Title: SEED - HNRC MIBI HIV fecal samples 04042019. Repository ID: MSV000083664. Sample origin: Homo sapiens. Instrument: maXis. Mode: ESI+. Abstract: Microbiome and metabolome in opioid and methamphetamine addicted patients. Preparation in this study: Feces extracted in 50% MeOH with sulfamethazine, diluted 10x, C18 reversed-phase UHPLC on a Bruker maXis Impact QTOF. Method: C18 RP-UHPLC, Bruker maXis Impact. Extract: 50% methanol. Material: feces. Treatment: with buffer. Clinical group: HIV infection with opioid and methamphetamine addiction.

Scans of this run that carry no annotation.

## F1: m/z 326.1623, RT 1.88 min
strong (>30%): 220.1185
medium (5-30%): 326.1604 221.1223 207.1131 148.0633 107.0498
weak (<5%): 136.0748

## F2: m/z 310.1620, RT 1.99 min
strong (>30%): 275.0917 231.0658 225.0753 181.0494 151.0404 129.0262
medium (5-30%): 280.1195 276.0960 260.0676 242.0595 232.0703 226.0793 173.0520 104.1061

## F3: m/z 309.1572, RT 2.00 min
strong (>30%): 275.0915 225.0759 181.0492 129.0260
medium (5-30%): 280.1217 276.0954 260.0670 242.0573 231.0640 226.0780 182.0504 173.0513 153.0521 151.0390

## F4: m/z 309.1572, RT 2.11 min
strong (>30%): 275.0915 231.0649 225.0754 181.0491 129.0259
medium (5-30%): 280.1217 276.0953 260.0691 242.0574 226.0798 182.0515 173.0518 151.0387 146.0358

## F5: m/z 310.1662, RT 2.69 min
strong (>30%): 251.0924 175.0393
medium (5-30%): 252.0958 207.0648 147.0431 119.0489
weak (<5%): 208.0694 176.0414 129.1016 120.0804 84.0810

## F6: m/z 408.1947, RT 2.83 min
strong (>30%): 408.1928 349.1855
medium (5-30%): 350.1881 129.1026 86.0971 84.0816
weak (<5%): 157.1325 120.0813 110.0718

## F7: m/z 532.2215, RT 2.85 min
strong (>30%): 473.1469
medium (5-30%): 532.2227 474.1505 275.0927 265.0871
weak (<5%): 475.1527 342.1115 325.1086 297.1134 293.0818 231.0670

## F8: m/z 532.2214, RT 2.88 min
strong (>30%): 474.1511 473.1476
medium (5-30%): 532.2211 475.1517 342.1134 325.1103 297.1144 293.0835 275.0935 265.0881
weak (<5%): 231.0663

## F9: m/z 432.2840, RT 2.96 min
strong (>30%): 133.0868 89.0605
medium (5-30%): 415.2563 221.1403 193.0878 183.0666 177.1129 134.0905 129.1035 120.0813 107.0503 90.0638 87.0449
weak (<5%): 155.0691

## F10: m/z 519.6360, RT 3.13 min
strong (>30%): 517.2283 203.1400 197.1300 136.0773 129.1028 120.0813 86.0978 84.0820 84.0460 72.0818
medium (5-30%): 386.2360 286.1469 171.1152 101.0722

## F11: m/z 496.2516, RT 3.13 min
strong (>30%): 496.2510 437.2421 408.1497
medium (5-30%): 438.2456 409.1542 351.0899 325.1119 175.0410 149.0604 136.0781 129.1032 120.0825 86.0987 84.0818

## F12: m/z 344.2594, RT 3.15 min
strong (>30%): 185.1673 86.0978
medium (5-30%): 245.1878 213.1616 199.1836 136.0772 129.1050 120.0810 110.0735 84.0822 72.0818
weak (<5%): 342.2027 231.1702 186.1707

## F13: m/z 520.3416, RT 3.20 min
strong (>30%): 133.0880 89.0613
medium (5-30%): 503.3153 221.1400 177.1150 136.0776 129.1044 120.0815 103.0417 87.0454
weak (<5%): 504.3186 201.1264 134.0919 86.0984

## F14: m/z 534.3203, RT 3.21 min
strong (>30%): 481.2689 177.1152 133.0878 103.0402 89.0610
medium (5-30%): 517.2928 235.1203 191.0936 175.0996 147.0674 131.0716 129.1051 120.0816 87.0456

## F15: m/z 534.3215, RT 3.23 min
strong (>30%): 481.2689 133.0881 129.1049 103.0402 89.0610
medium (5-30%): 177.1156 147.0694 136.0784 131.0734 120.0840 110.0735 87.0447 86.0983 84.0825

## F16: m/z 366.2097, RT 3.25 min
strong (>30%): 173.1311 86.0985
medium (5-30%): 174.1327 166.0891 129.1056 128.1088 120.0830 110.0724 84.0827
weak (<5%): 226.1264 201.1259 169.0770 163.1146 70.0664

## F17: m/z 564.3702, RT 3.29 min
strong (>30%): 177.1154 133.0882 89.0615
medium (5-30%): 547.3431 221.1423 178.1192 134.0913 87.0457
weak (<5%): 548.3442 265.1688 175.1005 131.0717 129.1039 90.0647

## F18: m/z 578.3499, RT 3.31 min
strong (>30%): 133.0880 103.0410 89.0612
medium (5-30%): 561.3232 525.2988 191.0950 177.1161 175.1002 147.0683 136.0783 131.0737 129.1054 120.0839 87.0464

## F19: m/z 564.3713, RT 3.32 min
strong (>30%): 177.1159 133.0884 103.0411 89.0608 86.0985
medium (5-30%): 488.2548 229.1585 215.1431 136.0784 131.0721 129.1044 120.0823 110.0739 84.0822

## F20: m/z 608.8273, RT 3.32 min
strong (>30%): 245.1184
medium (5-30%): 606.2936 605.2864 486.2407 246.1198 242.1576 215.1437 173.1306 157.1365 136.0791 129.1045 86.0976 70.0669
weak (<5%): 373.6795

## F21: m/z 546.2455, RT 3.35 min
strong (>30%): 488.1740 487.1707
medium (5-30%): 546.2429 489.1762 427.1496 412.1202 411.1178 383.1209 333.1056 225.0804 103.0413
weak (<5%): 455.1424 351.0937 334.1083

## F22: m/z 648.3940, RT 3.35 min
strong (>30%): 631.3600 201.1306 177.1141 155.0764 133.0887 129.1044 111.0464 89.0610 87.0452 86.0980
medium (5-30%): 305.1683 173.1309 173.0881 99.0461

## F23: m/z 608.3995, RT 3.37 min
strong (>30%): 177.1156 133.0885 89.0616
medium (5-30%): 608.3963 592.3763 591.3715 221.1429 175.0992 134.0923 131.0735 87.0461
weak (<5%): 265.1707 178.1207 90.0644

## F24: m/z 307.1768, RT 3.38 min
strong (>30%): 261.1075 188.0751 166.0903 164.0736 146.0628 138.0943 136.0786
medium (5-30%): 262.1135 170.0622 165.0765 126.0934 118.0668 107.0510 83.0879

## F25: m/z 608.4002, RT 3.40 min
strong (>30%): 133.0887 89.0620
medium (5-30%): 591.3730 187.1473 177.1159 175.0999 136.0792 134.0919 131.0728 129.1047 120.0839 110.0732 103.0403 86.0986

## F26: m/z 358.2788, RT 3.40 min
strong (>30%): 86.0984
medium (5-30%): 356.1989 276.1497 265.1221 253.1142 245.1871 199.1854 157.1113 130.0642 129.1090 121.0711 120.0825 87.1034

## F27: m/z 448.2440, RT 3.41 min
strong (>30%): 197.0847
medium (5-30%): 433.1754 198.0885 182.0597 136.0800 129.1049 120.0822 110.0716 86.0983 84.0822 84.0464
weak (<5%): 448.2393 173.1312 157.1367

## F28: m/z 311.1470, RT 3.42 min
strong (>30%): 188.0752 146.0631 107.0515
medium (5-30%): 277.0926 267.1063 253.0926 247.0810 211.0826 166.0893 147.0662 144.0851 126.0944 118.0680 96.0471

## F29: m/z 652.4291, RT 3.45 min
strong (>30%): 177.1171 133.0891 89.0620
medium (5-30%): 652.4291 636.4061 635.4011 221.1448 175.1007 134.0932 131.0734
weak (<5%): 265.1711 178.1207 129.1057 87.0462

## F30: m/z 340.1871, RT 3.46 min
strong (>30%): 340.1873 219.1040 177.1227 164.0437 163.0427 133.0905 129.1047 120.0834 89.0617 86.0987 84.0818
medium (5-30%): 280.1727 268.1269

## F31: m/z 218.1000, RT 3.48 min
strong (>30%): 169.1015 151.0905
medium (5-30%): 152.0947 123.0941
weak (<5%): 170.1054 150.0656 149.0747 128.0680 110.0615

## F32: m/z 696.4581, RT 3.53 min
strong (>30%): 177.1168 133.0894 89.0623
medium (5-30%): 696.4578 680.4316 679.4284 373.0764 265.1721 221.1443 175.1010 134.0931 131.0739 129.1052 87.0456

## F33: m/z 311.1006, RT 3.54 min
strong (>30%): 251.0774 223.0815
medium (5-30%): 252.0808 247.0814 237.0981 233.0669 224.0863 219.0862 195.0875 166.0903 147.0485 131.0528 126.0938 83.0885

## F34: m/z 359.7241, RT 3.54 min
strong (>30%): 177.1152 144.0829 133.0890 126.0930 120.0847 103.0422 89.0620 86.0972
medium (5-30%): 337.1779 298.1166 227.1261 136.0796 129.1052 70.0689

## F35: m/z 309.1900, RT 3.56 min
strong (>30%): 291.1766 251.0780 223.0818 166.0907 138.0945 126.0940 83.0881
medium (5-30%): 249.1690 237.0979 233.0672 213.1451 209.0994 167.0938 124.0783

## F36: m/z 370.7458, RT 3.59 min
strong (>30%): 133.0887 102.0699 89.0618
medium (5-30%): 177.1166 136.0807 129.1043 124.0824 120.0844 115.0791 87.0465 84.0824 84.0454 80.0560 73.0304

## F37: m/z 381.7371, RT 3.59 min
strong (>30%): 177.1169 133.0900 89.0620
medium (5-30%): 359.1934 221.1433 178.1200 166.0946 144.0811 129.1067 124.0823 102.0706 90.0652 86.0978 73.0305

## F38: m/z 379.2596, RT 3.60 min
strong (>30%): 177.1169 133.0890 89.0619
medium (5-30%): 359.1893 277.1064 251.0874 233.0779 221.1464 189.0480 124.0841 120.0810 102.0713 80.0562 73.0305

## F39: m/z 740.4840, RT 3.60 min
strong (>30%): 177.1167 133.0891 89.0617
medium (5-30%): 740.4830 724.4601 723.4561 309.1982 265.1723 221.1446 175.0994 134.0935 131.0741 87.0466
weak (<5%): 353.2270

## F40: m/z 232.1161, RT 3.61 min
strong (>30%): 169.1015 151.0906
medium (5-30%): 152.0938 123.0943
weak (<5%): 150.0642 149.0754 128.0692 110.0631

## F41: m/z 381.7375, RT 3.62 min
strong (>30%): 177.1164 133.0889 129.1080 120.0846 89.0623
medium (5-30%): 359.1874 240.1097 221.1479 207.0681 166.0929 144.0800 102.0702 86.0982 84.0838

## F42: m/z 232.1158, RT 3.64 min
strong (>30%): 169.1009 151.0903
medium (5-30%): 152.0936 128.0689 123.0937 110.0629
weak (<5%): 230.0616 150.0623 149.0749 105.0481

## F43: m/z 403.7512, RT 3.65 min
strong (>30%): 261.1094 177.1172 133.0891 89.0619
medium (5-30%): 233.0777 221.1435 144.0812 134.0931 131.0741 124.0831 102.0690 87.0460 80.0576 73.0323

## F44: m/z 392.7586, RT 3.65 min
strong (>30%): 133.0890 89.0618
medium (5-30%): 233.1708 177.1158 131.0746 129.1041 124.0848 120.0837 110.0732 102.0700 87.0459 86.0992 80.0580 73.0306

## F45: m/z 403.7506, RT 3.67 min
strong (>30%): 177.1159 133.0891 89.0614
medium (5-30%): 261.1085 229.1608 189.0491 161.0638 144.0810 134.0917 129.1053 120.0830 102.0691 86.0989 73.0311

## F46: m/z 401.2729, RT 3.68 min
strong (>30%): 177.1166 133.0897 129.1043 120.0835 89.0617
medium (5-30%): 245.0961 229.1615 221.1456 175.1009 161.0661 134.0943 121.0863 103.0407 87.0458

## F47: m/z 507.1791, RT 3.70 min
strong (>30%): 464.1905 463.1867 151.0908
medium (5-30%): 465.1861 445.1749 435.1888 344.1556 312.1663 299.1205 284.1349 283.1292 169.1019 129.1065 120.0838

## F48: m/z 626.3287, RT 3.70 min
strong (>30%): 623.0463
medium (5-30%): 624.0472 541.0207 201.1271 136.0790
weak (<5%): 622.0394 559.0281 295.1713 229.1243 132.1044 120.0829 86.0987

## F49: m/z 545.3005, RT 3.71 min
strong (>30%): 545.2975
medium (5-30%): 542.7968 542.2923 393.2217 349.1915 217.1107 201.1244 171.1164 133.0898 129.1052 120.0843 114.1293 110.0725 86.0989

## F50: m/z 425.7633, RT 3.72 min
strong (>30%): 177.1163 133.0888 89.0619
medium (5-30%): 221.1410 166.0914 146.0966 144.0798 124.0827 120.0834 110.0742 102.0702 87.0460 80.0562 73.0299

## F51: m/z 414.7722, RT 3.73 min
strong (>30%): 177.1172 133.0890 89.0617
medium (5-30%): 294.1223 236.1137 188.0741 155.1019 124.0839 120.0847 107.0518 102.0706 87.0460 86.0985 80.0569

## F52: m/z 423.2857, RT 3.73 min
strong (>30%): 177.1166 133.0890 89.0613
medium (5-30%): 221.1441 144.0805 131.0744 124.0846 120.0840 110.0735 103.0404 102.0699 86.0983 80.0566 73.0311

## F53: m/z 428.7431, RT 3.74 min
strong (>30%): 428.7422 120.0839
medium (5-30%): 209.1334 177.1164 144.0794 133.0908 129.1047 121.0869 110.0714 103.0434 91.0559 89.0619 87.0480 86.0982

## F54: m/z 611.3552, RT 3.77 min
strong (>30%): 611.3549 486.2716 470.2763 345.1890
medium (5-30%): 609.3427 487.2747 472.2829 471.2796 346.1917 344.1843 343.1727 289.1614 129.1048
weak (<5%): 307.1724

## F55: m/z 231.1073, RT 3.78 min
strong (>30%): 169.1010 151.0901
medium (5-30%): 152.0932 85.0776
weak (<5%): 170.1037 123.0950

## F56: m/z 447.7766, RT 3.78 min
strong (>30%): 177.1150 133.0890 89.0616
medium (5-30%): 221.1430 197.0846 178.1196 166.0928 144.0811 131.0736 129.1061 124.0836 120.0825 102.0691 87.0456

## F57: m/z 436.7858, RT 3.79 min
strong (>30%): 177.1150 133.0887 102.0690 89.0621
medium (5-30%): 188.0751 155.1096 144.0802 131.0730 124.0836 120.0842 87.0463 84.0823 80.0543 73.0299

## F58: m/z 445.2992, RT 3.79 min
strong (>30%): 177.1149 133.0888 89.0620
medium (5-30%): 221.1428 175.1006 144.0795 136.0783 129.1060 120.0832 102.0688 90.0650 87.0452 80.0573 73.0303

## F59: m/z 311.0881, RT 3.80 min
strong (>30%): 156.0799 156.0146 108.0465
medium (5-30%): 311.0879 245.1080 218.0271 173.0624 157.0827 155.0717 154.0645 92.0515
weak (<5%): 230.0854 141.0565 109.0506

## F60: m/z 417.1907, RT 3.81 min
strong (>30%): 294.1189 188.0746 130.0677 107.0514
medium (5-30%): 295.1222 234.0962 189.0789 146.0629 108.0547
weak (<5%): 248.1114 236.1122 235.0994 131.0705
